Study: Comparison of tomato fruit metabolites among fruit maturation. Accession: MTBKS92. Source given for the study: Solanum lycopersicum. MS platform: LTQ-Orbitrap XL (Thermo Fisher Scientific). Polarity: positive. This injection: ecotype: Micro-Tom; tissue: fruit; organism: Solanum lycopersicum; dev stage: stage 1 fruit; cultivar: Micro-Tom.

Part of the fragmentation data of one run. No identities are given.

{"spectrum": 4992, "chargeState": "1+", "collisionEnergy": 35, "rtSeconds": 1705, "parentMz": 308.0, "ms2": {"218.9": 0.1,"243.7": 0.2,"244.8": 0.1,"265.6": 3.0,"266.7": 0.2,"272.1": 0.1,"272.8": 0.1,"280.7": 0.1,"289.3": 0.1,"290.0": 0.4,"290.8": 0.5,"307.7": 100.0}}

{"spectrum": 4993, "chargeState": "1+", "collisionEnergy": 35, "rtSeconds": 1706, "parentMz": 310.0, "ms2": {"267.7": 2.7,"281.9": 0.7,"309.7": 100.0}}

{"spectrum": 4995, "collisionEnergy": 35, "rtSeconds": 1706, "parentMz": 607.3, "ms2": {"607.1": 100.0}}

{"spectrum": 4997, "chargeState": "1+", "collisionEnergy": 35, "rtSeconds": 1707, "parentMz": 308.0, "ms2": {"265.7": 3.6,"279.7": 0.6,"289.9": 0.6,"307.7": 100.0}}

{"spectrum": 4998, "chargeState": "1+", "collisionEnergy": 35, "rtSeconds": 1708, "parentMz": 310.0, "ms2": {"267.7": 2.8,"281.8": 0.6,"291.8": 0.6,"309.7": 100.0}}

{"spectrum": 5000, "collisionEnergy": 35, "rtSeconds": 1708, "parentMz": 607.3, "ms2": {"395.0": 0.6,"396.0": 0.6,"607.1": 100.0}}

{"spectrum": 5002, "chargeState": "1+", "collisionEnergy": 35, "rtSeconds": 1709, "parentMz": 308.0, "ms2": {"265.8": 2.9,"279.8": 0.6,"289.8": 0.7,"307.7": 100.0}}

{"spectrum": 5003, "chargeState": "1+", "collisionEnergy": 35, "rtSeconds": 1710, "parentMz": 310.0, "ms2": {"267.7": 2.7,"309.7": 100.0}}

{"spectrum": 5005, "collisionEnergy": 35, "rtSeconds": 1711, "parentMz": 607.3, "ms2": {"396.1": 0.6,"607.0": 100.0}}

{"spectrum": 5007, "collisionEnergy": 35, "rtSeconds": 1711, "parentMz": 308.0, "ms2": {"265.8": 3.1,"279.8": 0.7,"307.7": 100.0}}

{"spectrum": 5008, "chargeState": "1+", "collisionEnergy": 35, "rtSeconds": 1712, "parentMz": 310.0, "ms2": {"267.7": 3.4,"281.7": 0.6,"291.8": 0.6,"309.7": 100.0}}

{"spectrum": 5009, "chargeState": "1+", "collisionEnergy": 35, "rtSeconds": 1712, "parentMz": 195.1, "ms2": {"135.0": 0.1,"176.9": 0.3,"194.8": 100.0}}

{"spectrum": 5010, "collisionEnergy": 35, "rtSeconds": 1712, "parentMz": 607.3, "ms2": {"395.0": 0.5,"607.1": 100.0}}

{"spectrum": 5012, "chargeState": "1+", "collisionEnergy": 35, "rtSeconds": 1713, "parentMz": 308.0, "ms2": {"89.9": 0.1,"230.8": 0.1,"243.9": 0.2,"254.9": 0.1,"265.7": 2.8,"266.8": 0.3,"271.9": 0.1,"279.8": 0.4,"289.9": 0.5,"290.9": 0.3,"307.6": 100.0}}

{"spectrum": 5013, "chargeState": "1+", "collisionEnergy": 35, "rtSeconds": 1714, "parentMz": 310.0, "ms2": {"267.6": 3.4,"281.7": 0.5,"291.8": 0.6,"309.7": 100.0}}

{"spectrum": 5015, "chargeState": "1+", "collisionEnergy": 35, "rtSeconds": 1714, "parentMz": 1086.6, "ms2": {"396.9": 30.8,"572.2": 17.8,"607.9": 11.6,"651.0": 16.5,"743.8": 18.5,"906.0": 13.4,"925.1": 21.4,"956.6": 44.4,"995.9": 13.5,"1008.6": 26.1,"1032.0": 96.1,"1040.2": 51.6,"1051.1": 37.9,"1054.7": 27.1,"1064.2": 100.0,"1068.1": 10.3,"1069.4": 22.6,"1077.5": 14.7}}

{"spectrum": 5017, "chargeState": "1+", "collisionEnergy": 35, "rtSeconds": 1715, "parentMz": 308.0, "ms2": {"265.7": 3.0,"279.8": 0.9,"307.7": 100.0}}

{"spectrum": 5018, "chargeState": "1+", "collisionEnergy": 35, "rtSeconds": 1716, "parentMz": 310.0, "ms2": {"267.7": 3.0,"281.9": 0.5,"309.7": 100.0}}

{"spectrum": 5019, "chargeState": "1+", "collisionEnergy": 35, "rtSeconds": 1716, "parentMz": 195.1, "ms2": {"134.9": 0.1,"148.9": 0.1,"150.8": 0.1,"158.9": 0.1,"165.9": 0.1,"167.0": 0.1,"194.7": 100.0}}

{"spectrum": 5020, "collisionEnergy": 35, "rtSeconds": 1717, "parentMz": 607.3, "ms2": {"395.9": 0.6,"607.0": 100.0}}

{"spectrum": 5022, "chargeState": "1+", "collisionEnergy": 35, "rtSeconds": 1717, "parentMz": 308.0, "ms2": {"265.7": 2.7,"279.8": 0.6,"289.7": 0.7,"307.7": 100.0}}

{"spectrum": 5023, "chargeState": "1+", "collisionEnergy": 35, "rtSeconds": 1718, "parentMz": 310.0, "ms2": {"138.0": 0.1,"245.8": 0.1,"251.9": 0.1,"264.1": 0.1,"267.7": 3.2,"268.8": 0.2,"281.8": 0.5,"291.9": 0.7,"292.9": 0.1,"309.7": 100.0}}

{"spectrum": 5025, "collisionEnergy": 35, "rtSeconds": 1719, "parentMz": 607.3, "ms2": {"395.0": 0.5,"396.0": 0.9,"607.1": 100.0}}

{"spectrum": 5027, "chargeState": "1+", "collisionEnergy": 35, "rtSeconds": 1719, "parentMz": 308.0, "ms2": {"265.7": 2.7,"279.8": 0.6,"289.8": 0.6,"307.7": 100.0}}

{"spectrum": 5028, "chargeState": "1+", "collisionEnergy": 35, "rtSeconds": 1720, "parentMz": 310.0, "ms2": {"267.6": 2.6,"281.8": 0.5,"309.7": 100.0}}

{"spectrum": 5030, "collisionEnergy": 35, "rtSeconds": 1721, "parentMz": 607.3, "ms2": {"394.9": 0.6,"607.0": 100.0}}

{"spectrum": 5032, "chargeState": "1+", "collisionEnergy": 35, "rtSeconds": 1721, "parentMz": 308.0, "ms2": {"265.7": 3.3,"279.8": 0.5,"289.8": 0.5,"307.7": 100.0}}

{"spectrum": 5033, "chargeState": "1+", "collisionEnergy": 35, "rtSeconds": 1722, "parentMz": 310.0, "ms2": {"267.7": 2.8,"292.0": 0.5,"309.7": 100.0}}

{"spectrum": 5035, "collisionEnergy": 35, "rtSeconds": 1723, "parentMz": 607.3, "ms2": {"396.0": 0.5,"607.1": 100.0}}

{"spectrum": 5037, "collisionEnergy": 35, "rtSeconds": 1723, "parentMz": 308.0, "ms2": {"265.7": 2.8,"307.7": 100.0}}

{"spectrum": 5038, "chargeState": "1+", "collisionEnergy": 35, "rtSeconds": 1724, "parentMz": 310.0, "ms2": {"267.6": 2.9,"291.9": 0.5,"309.7": 100.0}}

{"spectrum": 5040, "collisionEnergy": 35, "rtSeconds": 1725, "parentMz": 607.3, "ms2": {"607.0": 100.0}}

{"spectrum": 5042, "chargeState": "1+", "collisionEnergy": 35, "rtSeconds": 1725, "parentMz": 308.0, "ms2": {"169.1": 0.1,"222.8": 0.1,"243.9": 0.1,"265.7": 2.3,"266.7": 0.1,"272.1": 0.1,"272.8": 0.1,"279.8": 0.5,"289.8": 0.6,"290.9": 0.2,"307.7": 100.0}}

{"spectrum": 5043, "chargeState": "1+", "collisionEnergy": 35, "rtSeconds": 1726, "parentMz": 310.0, "ms2": {"267.7": 2.6,"281.8": 0.6,"291.8": 0.6,"309.7": 100.0}}

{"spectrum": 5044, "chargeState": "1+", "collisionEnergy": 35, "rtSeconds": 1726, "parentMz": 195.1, "ms2": {"118.8": 0.1,"138.9": 0.1,"149.0": 0.1,"159.0": 0.1,"166.8": 0.1,"174.8": 0.1,"183.1": 0.1,"194.7": 100.0}}

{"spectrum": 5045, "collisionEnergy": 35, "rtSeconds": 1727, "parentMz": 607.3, "ms2": {"395.1": 0.6,"607.1": 100.0}}

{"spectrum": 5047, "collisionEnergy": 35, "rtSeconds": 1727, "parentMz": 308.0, "ms2": {"265.7": 3.0,"279.8": 0.5,"289.9": 0.5,"307.7": 100.0}}

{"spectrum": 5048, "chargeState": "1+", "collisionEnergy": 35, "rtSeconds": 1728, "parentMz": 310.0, "ms2": {"267.7": 2.7,"281.8": 0.5,"309.7": 100.0}}

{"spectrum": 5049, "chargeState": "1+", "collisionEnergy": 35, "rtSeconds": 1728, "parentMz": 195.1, "ms2": {"106.9": 0.1,"112.8": 0.1,"120.9": 0.1,"127.0": 0.1,"132.8": 0.1,"134.9": 0.1,"136.9": 0.1,"149.1": 0.1,"151.1": 0.1,"165.0": 0.1,"166.8": 0.1,"194.7": 100.0}}

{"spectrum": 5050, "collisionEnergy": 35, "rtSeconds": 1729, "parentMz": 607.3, "ms2": {"395.0": 0.8,"607.0": 100.0}}

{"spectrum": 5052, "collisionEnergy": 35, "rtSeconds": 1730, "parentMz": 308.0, "ms2": {"265.6": 3.3,"279.8": 0.7,"289.9": 0.7,"307.7": 100.0}}

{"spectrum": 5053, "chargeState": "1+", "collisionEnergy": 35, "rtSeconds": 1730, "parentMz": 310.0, "ms2": {"267.7": 2.7,"291.9": 0.5,"309.7": 100.0}}

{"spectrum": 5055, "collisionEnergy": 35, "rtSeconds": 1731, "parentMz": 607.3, "ms2": {"394.9": 0.6,"396.1": 0.7,"607.1": 100.0}}

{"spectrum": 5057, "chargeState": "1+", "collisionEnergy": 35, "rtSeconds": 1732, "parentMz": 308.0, "ms2": {"265.7": 2.9,"279.8": 0.5,"307.7": 100.0}}

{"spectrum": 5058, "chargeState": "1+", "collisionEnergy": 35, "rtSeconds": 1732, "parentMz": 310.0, "ms2": {"245.0": 0.1,"249.9": 0.1,"251.9": 0.1,"267.6": 2.5,"281.8": 0.6,"282.7": 0.1,"291.8": 0.5,"292.9": 0.2,"309.7": 100.0}}

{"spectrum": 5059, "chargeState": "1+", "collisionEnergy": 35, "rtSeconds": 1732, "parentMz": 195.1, "ms2": {"194.8": 100.0}}

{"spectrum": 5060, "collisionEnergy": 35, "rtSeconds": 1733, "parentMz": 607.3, "ms2": {"395.1": 0.6,"396.0": 0.8,"607.0": 100.0}}

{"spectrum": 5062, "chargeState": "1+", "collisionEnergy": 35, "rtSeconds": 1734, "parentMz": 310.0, "ms2": {"267.7": 3.1,"281.8": 0.6,"291.9": 0.5,"309.7": 100.0}}

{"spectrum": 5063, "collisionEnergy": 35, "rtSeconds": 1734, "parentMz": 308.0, "ms2": {"265.7": 3.0,"279.9": 0.5,"289.8": 0.6,"307.7": 100.0}}

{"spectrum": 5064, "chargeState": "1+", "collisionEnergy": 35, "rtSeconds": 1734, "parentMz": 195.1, "ms2": {"194.8": 100.0}}

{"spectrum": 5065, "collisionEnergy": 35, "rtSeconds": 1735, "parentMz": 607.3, "ms2": {"396.0": 0.8,"607.0": 100.0}}
